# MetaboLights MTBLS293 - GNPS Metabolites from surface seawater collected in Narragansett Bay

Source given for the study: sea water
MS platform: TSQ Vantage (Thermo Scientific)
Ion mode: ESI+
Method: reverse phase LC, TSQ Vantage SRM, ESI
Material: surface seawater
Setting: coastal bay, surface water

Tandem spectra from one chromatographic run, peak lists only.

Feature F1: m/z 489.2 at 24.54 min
mass|Abund
225.1|10000
225.9|981
372.7|421
395.1|8359
396.2|1478
417.1|698
434.5|733
443.4|419
460.4|611
471.1|517
489.3|1816

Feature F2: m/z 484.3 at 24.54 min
mass|Abund
225.0|1132
395.2|10000
466.0|720
466.9|5361

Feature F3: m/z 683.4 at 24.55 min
mass|Abund
281.3|614
287.1|1328
292.9|1293
392.9|585
419.5|1411
420.7|717
435.0|823
463.4|1161
478.9|660
557.1|1459
597.3|10000
598.1|1316
665.4|2529
683.6|7451

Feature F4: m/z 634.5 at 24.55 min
mass|Abund
209.4|442
291.2|426
323.1|527
335.1|770
435.5|535
469.3|438
552.5|743
561.1|443
588.5|405
615.8|1235
616.4|1065
617.2|10000
624.9|404

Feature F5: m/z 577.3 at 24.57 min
mass|Abund
241.2|2010
259.1|1974
333.2|784
351.2|4460
540.5|503
541.3|406
558.5|507
559.2|10000

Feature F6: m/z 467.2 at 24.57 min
mass|Abund
165.3|1302
224.9|2062
342.0|1622
347.4|2380
351.6|1921
367.6|1379
395.2|10000
407.2|2222
408.4|4609
439.3|3105
448.2|3049
449.1|8179
449.6|1669
467.2|2458

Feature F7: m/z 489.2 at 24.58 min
mass|Abund
155.1|1171
156.1|677
212.0|726
225.1|10000
225.9|4827
230.5|869
395.1|3931
396.3|8076
417.7|1245
431.2|1428
461.1|1169
463.3|1644
472.7|1658
489.2|1945

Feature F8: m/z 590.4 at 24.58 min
mass|Abund
247.1|403
396.0|445
398.2|712
435.5|440
571.7|606
572.7|1343
573.3|10000

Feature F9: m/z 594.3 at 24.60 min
mass|Abund
241.2|505
259.1|2455
271.1|601
310.8|557
331.4|484
333.4|1455
351.4|2207
447.3|537
509.3|1329
512.4|1786
559.1|10000
576.2|608
576.8|726
577.3|1418

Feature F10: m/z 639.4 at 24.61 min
mass|Abund
213.0|342
270.8|413
287.3|283
303.3|352
340.5|297
375.2|792
388.8|311
513.2|1375
553.4|6958
554.5|844
579.4|2150
580.4|345
621.0|837
639.4|10000

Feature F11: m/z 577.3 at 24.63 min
mass|Abund
241.1|1151
242.2|743
259.2|1604
260.3|833
333.3|518
351.3|3948
352.4|2905
559.2|6782
560.2|10000

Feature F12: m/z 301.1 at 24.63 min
mass|Abund
158.9|804
166.0|3494
167.1|626
173.1|1520
237.4|977
245.2|5190
254.2|661
255.1|2429
258.1|835
265.3|1005
268.1|825
269.2|1317
283.2|3701
301.1|10000

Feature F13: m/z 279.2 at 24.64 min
mass|Abund
148.9|1918
149.9|2249
202.0|508
204.9|3662
205.9|10000
262.3|468

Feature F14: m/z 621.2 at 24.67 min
mass|Abund
266.9|795
271.0|10000
345.0|2795
424.2|842
463.4|923
549.5|1238
561.2|1011
565.3|790
584.7|1676
591.9|875
602.4|3083
603.2|1158
604.4|784
621.6|1466

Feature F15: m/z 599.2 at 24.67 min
mass|Abund
251.1|493
282.3|438
341.0|730
341.9|685
373.2|5679
374.2|8271
422.3|511
472.4|466
539.3|518
554.4|685
563.6|840
581.1|2910
582.2|10000
599.3|704

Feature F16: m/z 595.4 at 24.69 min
mass|Abund
243.1|1039
259.1|853
303.1|555
334.1|881
347.4|1118
469.3|4001
470.1|687
509.2|10000
510.3|2247
523.4|884
560.2|3760
577.3|1332
578.1|1370
595.4|6499

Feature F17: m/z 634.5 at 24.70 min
mass|Abund
316.3|593
319.4|489
359.1|1086
381.1|690
419.2|499
468.1|1219
469.3|511
486.6|487
520.9|770
575.4|710
616.7|819
617.3|2659
618.3|10000
620.4|521

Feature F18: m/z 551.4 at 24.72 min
mass|Abund
271.0|625
287.1|1478
425.3|6626
426.3|1675
430.9|623
465.2|5640
466.3|2137
479.2|667
491.2|2224
492.3|603
532.9|654
533.5|899
542.1|1206
551.4|10000

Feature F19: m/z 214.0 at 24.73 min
mass|Abund
88.0|579
119.1|512
120.1|919
130.1|715
158.0|2749
167.2|720
171.0|638
172.9|10000
177.9|968
185.1|1511
195.1|1385
196.0|1532
198.7|681
214.1|2842

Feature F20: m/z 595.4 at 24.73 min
mass|Abund
185.0|352
243.1|1218
331.3|1477
332.2|668
345.2|342
469.2|2654
470.3|915
509.3|1862
510.3|2032
524.5|468
561.3|388
577.9|498
578.5|391
595.3|10000

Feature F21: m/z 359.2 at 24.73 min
mass|Abund
118.1|560
180.0|773
247.1|401
251.2|1544
259.2|700
267.1|413
313.4|612
316.1|452
317.8|3389
323.1|362
324.4|374
341.1|5396
342.2|450
359.2|10000

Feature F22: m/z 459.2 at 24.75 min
mass|Abund
142.8|7075
297.1|451
305.3|400
315.1|437
339.2|3049
417.0|538
418.1|461
423.3|933
424.5|421
427.1|588
440.3|524
441.2|10000
442.1|2832
459.4|770

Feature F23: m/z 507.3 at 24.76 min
mass|Abund
183.2|980
199.2|976
243.2|4971
246.1|1641
318.9|1235
333.2|917
381.2|7744
382.2|2067
405.2|1459
421.2|10000
435.2|2634
489.9|2281
491.8|1226
507.3|5063

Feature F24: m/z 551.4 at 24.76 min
mass|Abund
199.1|343
271.3|516
287.1|897
289.5|430
331.3|426
425.2|1959
426.3|1147
427.3|380
465.3|4001
466.3|1384
491.6|338
493.4|969
534.7|662
551.3|10000

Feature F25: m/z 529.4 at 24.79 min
mass|Abund
165.3|2546
177.1|2350
215.1|1804
221.2|2223
235.0|2515
291.3|3865
299.4|1580
335.1|5142
360.4|1823
379.0|1954
403.1|10000
475.7|1808
507.4|1846
511.1|1693

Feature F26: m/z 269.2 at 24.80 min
mass|Abund
107.0|3491
108.9|591
155.1|5088
251.1|10000
269.3|673

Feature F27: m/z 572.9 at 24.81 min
mass|Abund
292.1|414
316.9|4341
317.8|1989
318.9|10000
359.5|408
407.7|580
412.1|481
419.5|422
437.3|481
447.4|960
527.3|453
554.4|789
555.2|1010

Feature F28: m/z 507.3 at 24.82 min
mass|Abund
200.0|1641
227.0|1327
243.2|1357
351.2|1140
381.3|6304
382.2|9692
383.5|1150
421.4|1136
422.3|10000
423.3|2234
426.2|2061
463.4|1257
473.2|1926
491.0|1586

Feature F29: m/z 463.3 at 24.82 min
mass|Abund
199.1|1290
215.1|759
243.4|354
312.2|428
337.1|5669
338.3|865
377.3|2212
378.3|594
382.3|250
391.2|508
414.0|329
445.0|964
448.2|270
463.3|10000

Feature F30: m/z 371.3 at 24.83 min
mass|Abund
129.0|5039
146.9|6201
227.1|723
240.8|2325
255.1|563
259.0|10000
292.3|1023
313.2|805
326.1|883
329.3|746
353.1|2288
353.8|701
362.3|577
371.5|2991

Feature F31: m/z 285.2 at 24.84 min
mass|Abund
95.0|2133
97.1|1520
109.0|2717
111.0|2053
123.0|3713
137.0|1454
203.1|1505
210.9|2781
229.1|10000
239.1|1008
249.0|1304
257.2|1246
267.0|7549
285.0|5483

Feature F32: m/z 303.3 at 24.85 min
mass|Abund
262.6|544
286.2|10000

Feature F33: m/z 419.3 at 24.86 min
mass|Abund
155.1|1631
166.8|571
171.0|905
277.1|498
293.1|10000
294.2|650
333.3|2490
348.1|944
361.6|488
364.6|476
381.3|504
383.0|577
400.8|2223
419.3|2180

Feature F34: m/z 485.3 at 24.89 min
mass|Abund
221.1|414
274.0|844
291.3|695
359.1|10000
429.4|410
439.1|521
444.6|654
448.8|520
467.3|750
485.5|773

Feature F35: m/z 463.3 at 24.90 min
mass|Abund
199.1|648
215.1|352
337.2|7051
338.2|988
377.2|2153
378.2|666
463.3|10000

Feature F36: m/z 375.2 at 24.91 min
mass|Abund
186.9|693
212.9|2471
243.0|512
249.1|5479
259.0|591
268.1|698
290.3|580
304.1|1005
305.4|1095
334.2|789
347.2|695
347.7|696
357.1|1461
375.3|10000

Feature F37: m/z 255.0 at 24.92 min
mass|Abund
87.9|10000
123.1|1129
130.2|2756
149.2|960
172.3|3115
173.3|1163
195.1|1494
205.0|1371
209.0|3828
213.1|3708
236.2|2195
237.2|6089
240.1|2134
255.2|9370

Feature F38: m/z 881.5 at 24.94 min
mass|Abund
539.3|933
569.5|112
707.6|123
768.7|92
781.5|138
807.4|146
819.4|297
837.5|2291
839.5|150
845.3|116
853.4|352
863.1|381
881.4|10000

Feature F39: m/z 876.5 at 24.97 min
mass|Abund
551.1|804
787.3|1058
805.3|1050
823.4|4910
841.4|10000
876.3|9517

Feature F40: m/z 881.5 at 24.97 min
mass|Abund
539.3|4102
540.2|4460
782.4|1514
819.4|2279
820.6|5815
835.7|1835
837.4|10000
838.3|7856
838.8|4353
846.3|2039
853.6|1288
863.7|2783
864.5|2365
881.4|4778

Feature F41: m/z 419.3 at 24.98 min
mass|Abund
155.0|624
171.1|1025
293.1|10000
294.1|3059
333.4|405
419.3|3230

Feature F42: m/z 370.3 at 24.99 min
mass|Abund
227.1|10000
327.1|461
328.1|1488
352.2|525
352.9|6958
370.3|740

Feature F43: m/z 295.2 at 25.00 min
mass|Abund
109.0|1582
135.2|1575
149.1|1553
191.2|1328
201.0|2156
217.0|8145
227.1|3491
243.2|1538
245.3|2354
250.2|1262
253.2|1260
253.9|2644
277.1|10000
295.2|5859

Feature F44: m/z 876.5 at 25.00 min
mass|Abund
333.0|736
381.7|1348
603.3|2120
656.0|759
752.3|2944
761.6|432
806.1|2463
806.7|1774
818.3|1505
824.4|9805
832.6|1177
841.1|905
842.2|10000

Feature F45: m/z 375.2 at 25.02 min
mass|Abund
248.2|396
249.1|9785
250.1|1963
289.3|526
358.1|894
375.3|10000

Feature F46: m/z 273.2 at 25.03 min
mass|Abund
168.0|9355
196.1|851
199.0|1654
200.1|3787
218.1|733
229.0|562
232.4|580
241.1|1951
242.1|10000
246.2|529
256.2|844
257.1|429
260.1|2090

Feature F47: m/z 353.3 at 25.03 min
mass|Abund
219.0|1595
227.1|10000
261.2|1161
270.3|1236
271.3|1542
272.1|1210
279.3|1161
280.9|1401
287.5|1071
308.0|1501
311.5|1644
312.3|964
335.2|5713
336.4|1448

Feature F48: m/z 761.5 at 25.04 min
mass|Abund
233.4|844
323.2|680
461.2|762
535.6|10000
551.1|2295
554.2|821
561.3|1055
607.7|695
616.5|1004
631.1|919
635.6|793
699.5|1017
701.5|1736
724.9|869

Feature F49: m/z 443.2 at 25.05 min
mass|Abund
183.1|3369
245.2|1175
271.2|1052
301.3|4109
313.1|2605
317.0|856
331.1|6406
332.0|1317
333.4|888
387.2|1138
397.2|999
425.3|10000
426.4|983
443.3|1368

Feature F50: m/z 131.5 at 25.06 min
mass|Abund
60.0|776
73.8|518
85.8|960
88.1|418
110.3|5640
110.9|10000
113.2|967
119.5|2285
120.0|2220

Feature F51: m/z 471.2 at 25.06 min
mass|Abund
218.0|7339
331.0|437
345.2|1019
359.3|659
391.2|465
392.5|867
404.9|469
424.6|563
425.8|1147
430.1|10000
435.2|1014
452.3|483
453.2|3735
471.3|1735

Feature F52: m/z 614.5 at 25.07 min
mass|Abund
265.2|3076
351.0|1698
360.9|2688
388.7|1559
410.9|2102
415.2|1521
485.7|1998
568.6|1937
573.5|1904
585.3|2489
595.9|1942
596.6|10000
597.4|8193
614.4|1686

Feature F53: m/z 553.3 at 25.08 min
mass|Abund
199.1|1233
235.2|2642
269.2|1971
309.4|3818
327.3|3987
414.9|1051
492.4|1318
493.4|10000
506.9|1265
511.6|1063
518.2|1223
534.3|3745
535.4|4070
553.5|2742

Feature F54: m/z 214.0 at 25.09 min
mass|Abund
107.0|468
118.9|465
130.9|531
157.1|471
157.8|552
171.1|547
173.0|10000
185.0|1484
186.1|746
195.2|1007
196.1|1460
214.2|4534

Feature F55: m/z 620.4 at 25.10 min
mass|Abund
271.1|2218
334.2|1845
352.4|1561
391.3|1288
521.2|1372
531.1|1299
534.4|1268
547.8|1982
561.1|1391
584.6|2267
591.5|1793
602.4|1820
603.1|4447
620.5|10000

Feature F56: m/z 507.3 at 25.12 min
mass|Abund
243.2|2035
259.1|2974
312.1|1827
321.1|2115
358.8|1614
373.0|2246
381.1|10000
386.7|1541
421.3|2625
469.0|1824
474.5|1580
489.2|3901
490.0|4626
507.3|9058

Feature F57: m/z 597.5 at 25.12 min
mass|Abund
199.0|3530
264.7|2595
265.2|2827
271.0|6479
272.2|2783
292.3|2368
309.0|3833
313.5|2620
411.5|2312
495.5|2644
523.5|10000
550.6|3799
561.2|4697
579.1|3462

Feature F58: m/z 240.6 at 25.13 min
mass|Abund
121.1|2063
151.9|3139
157.0|8211
170.3|1998
180.8|3981
184.3|3065
191.1|1915
198.0|1623
199.0|3517
205.1|1446
213.2|1550
222.0|3011
223.3|5532
241.0|10000

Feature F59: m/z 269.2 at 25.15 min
mass|Abund
106.9|2896
155.1|5454
187.0|421
194.0|1074
195.0|2576
219.0|473
251.0|10000
251.5|429
269.1|1368

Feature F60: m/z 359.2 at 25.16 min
mass|Abund
223.1|652
233.2|1403
253.5|746
276.3|673
278.1|1149
296.2|640
315.3|772
317.8|2676
330.4|668
341.2|5679
342.3|634
343.2|930
345.2|848
359.2|10000
